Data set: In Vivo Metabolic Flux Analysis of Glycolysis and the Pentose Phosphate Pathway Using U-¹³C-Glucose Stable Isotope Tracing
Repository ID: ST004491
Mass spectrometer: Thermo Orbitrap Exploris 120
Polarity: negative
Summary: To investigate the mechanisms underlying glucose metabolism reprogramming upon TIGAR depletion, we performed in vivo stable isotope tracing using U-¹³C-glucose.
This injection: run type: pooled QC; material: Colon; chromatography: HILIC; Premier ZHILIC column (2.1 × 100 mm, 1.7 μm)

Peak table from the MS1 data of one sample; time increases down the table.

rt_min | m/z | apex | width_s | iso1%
3.96 | 492.9901 | 4.0e5 | 6 | -
3.97 | 821.0013 | 2.3e6 | 7 | 21
3.97 | 738.9986 | 2.0e6 | 7 | -
3.97 | 485.0023 | 3.9e5 | 8 | -
3.98 | 1008.9692 | 3.9e5 | 4 | 36
3.98 | 649.0088 | 1.5e6 | 8 | -
3.99 | 1000.9813 | 3.3e5 | 4 | -
4.00 | 754.9721 | 3.7e5 | 4 | 19
4.00 | 918.9787 | 3.4e5 | 4 | -
4.00 | 836.9761 | 3.0e5 | 4 | 25
4.01 | 682.0333 | 4.3e5 | 3 | 17
4.02 | 546.2524 | 4.0e5 | 3 | 29
4.02 | 600.0303 | 3.9e5 | 3 | 15
4.02 | 518.0273 | 3.6e5 | 3 | 16
4.02 | 436.0244 | 3.3e5 | 3 | 16
4.31 | 739.1031 | 4.4e5 | 3 | 26
4.31 | 541.0898 | 3.8e5 | 4 | -
4.31 | 755.0764 | 3.2e5 | 3 | 27
4.32 | 571.0524 | 2.5e6 | 2 | 20
4.32 | 641.0687 | 6.7e5 | 2 | 22
4.32 | 443.0568 | 6.6e5 | 2 | 16
4.32 | 839.0837 | 5.0e5 | 2 | 25
4.32 | 855.0575 | 4.0e5 | 2 | 27
4.32 | 657.0444 | 3.5e5 | 2 | 19
4.33 | 769.0658 | 1.5e6 | 2 | 29
4.33 | 785.0394 | 1.4e6 | 2 | 27
4.33 | 587.0262 | 1.2e6 | 2 | 20
4.33 | 807.0214 | 1.2e6 | 2 | 27
4.33 | 791.0477 | 1.1e6 | 2 | 29
4.33 | 395.0204 | 6.7e5 | 3 | 15
4.33 | 1005.0350 | 5.5e5 | 2 | 37
4.33 | 822.9951 | 4.3e5 | 2 | 29
4.33 | 989.0618 | 4.2e5 | 2 | 32
4.33 | 801.0126 | 4.1e5 | 2 | 32
4.33 | 593.0343 | 3.7e5 | 3 | 20
4.39 | 471.1828 | 1.2e6 | 2 | 21
4.39 | 737.2250 | 2.9e5 | 3 | 26
4.39 | 784.1489 | 9.5e5 | 4 | 31
4.39 | 402.1643 | 6.6e5 | 4 | 14
4.39 | 852.3027 | 4.2e5 | 5 | 30
